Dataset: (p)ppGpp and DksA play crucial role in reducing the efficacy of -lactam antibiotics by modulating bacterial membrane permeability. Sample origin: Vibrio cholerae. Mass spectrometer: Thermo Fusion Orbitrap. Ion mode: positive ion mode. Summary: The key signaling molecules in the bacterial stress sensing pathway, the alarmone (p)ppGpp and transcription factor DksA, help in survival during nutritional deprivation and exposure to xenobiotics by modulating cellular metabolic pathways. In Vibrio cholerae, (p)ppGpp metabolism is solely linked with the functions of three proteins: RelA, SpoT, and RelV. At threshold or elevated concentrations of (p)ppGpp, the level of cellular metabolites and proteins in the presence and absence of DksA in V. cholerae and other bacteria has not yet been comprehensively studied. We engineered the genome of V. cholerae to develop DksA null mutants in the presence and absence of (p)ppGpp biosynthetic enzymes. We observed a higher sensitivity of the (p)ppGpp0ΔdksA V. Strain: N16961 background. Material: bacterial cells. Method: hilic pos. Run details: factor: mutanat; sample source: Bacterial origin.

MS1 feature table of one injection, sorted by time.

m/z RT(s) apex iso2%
265.0093 512 5.5e3 -
304.7428 513 7.1e3 -
213.0749 515 2.8e4 -
191.1390 515 1.2e4 -
251.0308 515 1.2e4 -
99.0918 515 8.6e3 -
189.1598 515 7.3e3 -
128.0819 515 7.0e3 -
176.1160 515 6.9e3 -
112.0870 517 3.7e4 -
70.0653 517 3.2e4 -
129.1136 517 1.7e4 -
197.1009 517 1.6e4 -
235.0568 517 1.5e4 -
173.1033 517 1.2e4 -
148.1081 517 1.2e4 -
174.0874 517 1.1e4 -
145.1084 517 9.7e3 -
396.2970 517 6.5e3 -
155.9743 519 3.5e4 -
146.0925 519 1.4e4 -
232.1656 519 1.1e4 -
295.2129 519 5.8e3 -
552.6611 522 5.0e3 -
404.6992 526 5.5e3 -
131.1180 528 3.4e4 -
382.2814 528 3.2e4 -
526.4316 528 5.0e3 -
492.7052 528 4.6e3 -
189.1791 529 1.8e4 -
468.6789 529 6.2e3 -
611.1848 529 4.8e3 -
203.0855 533 1.0e4 -
273.2285 533 8.8e3 -
346.7405 533 6.2e3 -
231.0993 535 1.3e4 -
292.7978 535 6.3e3 -
86.0602 535 5.5e3 -
368.7225 537 9.1e3 -
302.7456 537 6.2e3 -
248.7816 537 4.6e3 -
311.2443 538 1.3e4 -
221.1384 538 5.4e3 -
442.6549 538 5.0e3 -
289.2374 540 7.9e3 -
195.1228 540 6.9e3 -
243.2319 540 5.9e3 -
542.6114 540 5.7e3 -
571.9181 542 6.8e3 -
172.1526 544 6.0e3 -
394.7463 544 5.2e3 -
155.9743 545 3.7e4 -
344.7431 545 8.5e3 -
184.1445 545 7.8e3 -
276.2533 545 7.5e3 -
372.3191 545 5.5e3 -
306.7872 547 6.1e3 -
297.2285 549 7.5e4 -
360.7094 549 5.1e3 -
482.4053 549 4.7e3 -
212.8518 551 2.1e4 -
124.0244 551 4.6e3 -
588.9275 552 2.0e4 -
195.1223 552 6.1e3 -
116.0529 552 5.0e3 -
570.9169 554 2.3e4 -
382.6990 554 8.5e3 -
566.9227 554 8.4e3 -
568.9222 554 6.0e3 -
586.9328 554 5.4e3 -
137.0459 556 6.9e3 -
547.9010 556 6.7e3 -
611.9435 556 5.7e3 -
158.0965 556 5.0e3 -
130.1591 558 1.8e4 -
228.8180 558 8.8e3 -
564.9277 558 5.2e3 -
94.9297 560 3.3e4 -
186.1601 560 3.1e4 -
584.9330 560 1.3e4 -
131.1292 560 5.6e3 -
394.3469 561 5.9e3 -
85.1013 563 2.0e4 -
252.1707 563 5.6e3 -
289.1412 563 5.2e3 -
447.1171 563 4.7e3 -
402.6680 565 4.9e3 -
155.1431 565 4.7e3 -
140.0020 567 5.4e4 -
298.8136 567 1.1e4 -
466.1404 567 5.8e3 -
568.6352 567 4.8e3 -
565.9115 568 7.2e3 -
332.8110 568 5.8e3 -
420.6730 568 5.3e3 -
362.7144 568 5.2e3 -
203.0855 570 9.9e3 -
122.0813 572 4.5e4 -
242.2843 574 7.2e3 -
468.5818 574 4.8e3 -
255.2319 574 4.7e3 -
372.7462 576 7.7e3 -
546.6533 576 5.6e3 -
234.8339 577 1.2e4 -
168.1231 577 4.8e3 -
371.1013 577 4.6e3 -
170.8544 579 8.8e3 -
386.6939 579 6.7e3 -
410.7204 583 5.2e3 -
306.7400 583 4.9e3 -
458.6289 584 7.1e3 -
263.2493 586 9.4e3 -
508.6792 586 4.6e3 -
424.6969 586 4.6e3 -
171.1492 588 4.3e4 -
310.7639 588 1.2e4 -
195.1227 590 7.6e3 -
276.2536 590 5.9e3 -
214.8499 590 5.6e3 -
244.7870 591 8.9e3 -
611.1848 591 5.1e3 -
406.7436 593 6.1e3 -
408.7229 593 5.9e3 -
360.7093 595 5.1e3 -
155.1430 595 4.6e3 -
290.8004 597 1.3e4 -
83.0605 597 7.4e3 -
235.1540 599 1.9e4 -
174.8960 599 1.9e4 -
71.0857 600 1.3e4 -
195.1223 600 5.3e3 -
250.8653 602 8.2e3 -
366.7308 602 7.7e3 -
312.7616 602 4.6e3 -
302.7506 604 1.1e4 -
364.7331 604 6.3e3 -
374.7439 604 5.5e3 -
314.7875 606 8.2e3 -
572.6771 606 6.3e3 -
94.9297 607 3.5e4 -
374.6860 607 5.3e3 -
482.6553 607 4.7e3 -
584.6092 613 5.7e3 -
195.1225 614 6.2e3 -
176.0931 614 4.7e3 -
610.6331 614 4.6e3 -
566.9227 618 7.4e3 -
268.1041 618 6.5e3 -
565.9113 618 6.1e3 -
200.9966 618 5.1e3 -
128.0707 618 4.8e3 -
144.1384 618 4.6e3 -
215.0113 618 4.6e3 -
306.2429 620 5.2e3 -
322.7141 622 9.1e3 -
470.5793 623 5.8e3 -
384.6964 625 1.1e4 -
263.2492 625 7.1e3 -
252.1806 627 7.0e3 -
83.0857 627 6.6e3 -
195.1226 629 8.3e3 -
139.9147 629 5.3e3 -
97.1013 630 4.8e3 -
532.5616 630 4.7e3 -
300.7534 632 1.0e4 -
113.0711 632 4.8e3 -
424.6968 636 4.6e3 -
185.1173 638 4.9e3 -
315.2122 639 5.0e3 -
274.2741 641 5.0e3 -
286.7845 643 6.7e3 -
191.1041 643 4.7e3 -
562.6273 643 4.6e3 -
376.7879 643 4.6e3 -
134.0635 645 4.7e3 -
324.7115 646 4.8e3 -
146.1652 650 9.1e3 -
270.8104 650 8.8e3 -
195.1228 652 8.2e3 -
125.1074 657 5.7e3 -
140.1434 659 5.7e3 -
226.1590 661 4.6e3 -
596.7034 664 5.6e3 -
104.0788 664 5.1e3 -
137.0459 664 4.7e3 -
207.1743 664 4.6e3 -
276.8316 668 5.3e3 -
320.3160 669 4.8e3 -
308.7666 671 1.5e4 -
203.0811 671 1.1e4 -
570.6797 671 5.5e3 -
386.6940 671 5.3e3 -
558.5853 676 4.6e3 -
544.6559 678 4.8e3 -
232.8418 680 8.2e3 -
334.7903 680 6.2e3 -
94.9297 682 3.6e4 -
139.9147 682 5.3e3 -
392.2878 682 4.6e3 -
398.6732 687 7.7e3 -
252.8055 687 6.0e3 -
346.7405 687 4.9e3 -
263.2493 689 7.8e3 -
610.6331 689 5.7e3 -
172.8514 689 5.4e3 -
136.0757 689 4.6e3 -
203.0811 691 1.0e4 -
203.0855 691 9.9e3 -
572.6772 691 5.5e3 -
239.1490 691 4.5e3 -
400.6705 698 8.9e3 -
274.2459 698 5.3e3 -
546.6533 701 5.7e3 -
360.7091 701 4.9e3 -
160.9014 703 5.4e4 -
442.6550 703 5.6e3 -
270.8287 705 5.2e3 -
195.1227 707 7.9e3 -
282.2793 707 5.6e3 -
137.1074 710 5.0e3 -
376.6834 714 6.7e3 -
371.1014 714 4.7e3 -
124.0244 716 1.3e4 -
195.1227 716 7.5e3 -
160.9014 717 5.5e4 -
207.1744 721 4.7e3 -
304.7480 723 5.0e3 -
195.1225 730 7.0e3 -
328.7357 730 4.8e3 -
200.1281 732 5.0e3 -
139.1118 735 3.6e4 -
94.9297 737 3.2e4 -
308.7718 737 5.3e3 -
434.7467 741 5.9e3 -
484.6529 741 5.4e3 -
89.1075 742 5.5e4 -
187.1264 742 6.1e3 -
450.7206 742 5.4e3 -
263.2492 744 8.3e3 -
288.7819 746 5.1e3 -
351.3299 749 5.0e3 -
172.1526 751 4.9e3 -
132.1496 753 1.6e4 -
280.9497 753 1.2e4 -
221.1384 755 4.7e3 -
544.6560 760 4.7e3 -
139.9148 765 5.7e3 -
185.0590 769 7.1e3 -
101.0962 769 6.1e3 -
123.0917 769 5.7e3 -
473.2649 769 4.7e3 -
195.1227 772 7.7e3 -
302.2551 774 8.3e3 -
274.2741 774 5.7e3 -
94.9297 776 3.4e4 -
167.0485 776 1.5e4 -
143.0358 778 6.8e3 -
280.2757 778 5.1e3 -
310.3105 778 4.5e3 -
175.1329 781 8.6e3 -
458.9321 781 4.9e3 -
474.9064 781 4.7e3 -
195.1227 783 8.5e3 -
141.0053 785 5.1e3 -
185.1536 785 4.8e3 -
263.2492 787 8.3e3 -
128.0707 788 4.6e3 -
546.6533 792 5.1e3 -
209.1536 792 4.6e3 -
181.0285 795 4.5e4 -
203.0811 797 2.1e4 -
203.0855 797 1.3e4 -
195.1227 797 7.1e3 -
199.2057 799 9.9e3 -
434.8876 801 5.2e3 -
89.1075 803 3.8e4 -
282.8397 803 4.7e3 -
94.9297 805 3.6e4 -
195.1224 805 7.5e3 -
314.2691 805 4.9e3 -
166.0517 806 1.4e4 -
538.1626 806 5.1e3 -
450.8617 808 6.3e3 -
227.1755 808 5.1e3 -
172.8514 812 4.9e3 -
141.0053 813 5.8e3 -
611.1848 815 5.2e3 -
157.1700 815 4.7e3 -
160.9014 817 5.0e4 -
426.6944 819 5.0e3 -
269.2476 819 4.7e3 -
289.1412 821 5.1e3 -
94.9297 822 3.4e4 -
104.0788 824 5.1e3 -
348.7591 824 4.7e3 -
225.1961 833 1.0e4 -
163.1329 835 6.2e4 -
262.9780 836 1.5e4 -
263.2488 836 6.3e3 -
450.8617 836 5.2e3 -
195.1228 838 8.9e3 -
168.1231 838 5.1e3 -
474.9061 838 4.7e3 -
160.0455 840 1.5e4 -
141.0053 840 4.9e3 -
116.9860 842 4.7e3 -
304.7428 844 4.8e3 -
114.0663 844 4.7e3 -
470.5794 844 4.6e3 -
144.0325 845 8.2e3 -
159.1128 847 1.1e4 -
410.7203 847 4.9e3 -
263.2493 849 7.9e3 -
684.2031 851 7.2e3 -
434.7466 852 4.7e3 -
124.0244 854 2.1e4 -
142.0350 858 3.8e4 -
294.2915 861 5.6e3 -
345.0871 865 5.6e3 -
276.8316 865 5.1e3 -
347.3157 865 4.5e3 -
170.1288 867 4.8e3 -
155.1431 867 4.8e3 -
263.2493 868 7.6e3 -
318.8427 868 4.8e3 -
278.9518 870 3.6e4 -
118.0945 870 6.7e3 -
326.8515 870 5.1e3 -
354.8819 870 4.8e3 -
195.1228 872 8.9e3 -
270.8287 872 4.9e3 -
474.9061 874 4.8e3 -
184.0455 875 5.2e4 -
378.9268 875 5.7e3 -
158.0125 879 4.2e4 -
175.1329 879 1.1e4 -
195.1226 881 6.7e3 -
350.8959 881 4.9e3 -
263.2491 883 6.4e3 -
402.6680 883 5.4e3 -
217.1071 884 1.4e4 -
368.8621 886 5.0e3 -
183.0615 890 3.3e4 -
195.1228 890 8.3e3 -
185.0488 891 5.2e3 -
320.7220 893 5.7e3 -
71.0857 898 1.3e4 -
263.2488 898 6.3e3 -
125.0710 900 5.7e3 -
351.3300 902 4.6e3 -
306.2639 904 6.6e3 -
352.8844 907 6.1e3 -
183.1016 907 5.1e3 -
87.0442 907 4.6e3 -
376.9287 909 1.2e4 -
137.0459 909 5.3e3 -
277.2653 911 2.0e4 -
466.1485 911 5.3e3 -
293.2880 913 4.3e4 -
294.9294 913 1.9e4 -
282.8397 913 4.6e3 -
139.1482 914 1.1e4 -
452.8598 918 5.5e3 -
200.0230 920 6.1e4 -
458.9321 920 6.0e3 -
166.0517 922 1.1e4 -
158.0965 922 5.2e3 -
144.1020 922 4.5e3 -
199.0390 923 1.1e4 -
195.1226 923 7.4e3 -
229.1435 925 5.3e3 -
167.1067 925 5.1e3 -
166.0543 927 5.6e3 -
485.0733 927 4.8e3 -
125.0710 929 6.2e3 -
175.1635 932 1.3e4 -
112.0758 932 5.7e3 -
103.1231 932 5.6e3 -
117.0911 934 7.4e4 -
185.0463 934 9.3e3 -
386.6939 934 5.1e3 -
474.9062 934 4.9e3 -
122.0894 936 6.8e3 -
102.0551 937 6.0e3 -
221.1384 945 6.0e3 -
372.3191 945 5.2e3 -
204.2264 945 4.6e3 -
360.9550 946 1.0e4 -
195.1228 946 7.8e3 -
270.8849 946 5.1e3 -
141.1638 950 1.7e4 -
263.2493 950 9.8e3 -
122.0813 952 5.3e4 -
123.0554 952 2.5e4 -
118.0686 955 4.7e3 -
184.0623 957 6.2e3 -
196.9521 959 1.8e4 -
290.2771 959 6.6e3 -
292.7927 960 4.8e3 -
200.1281 962 4.8e3 -
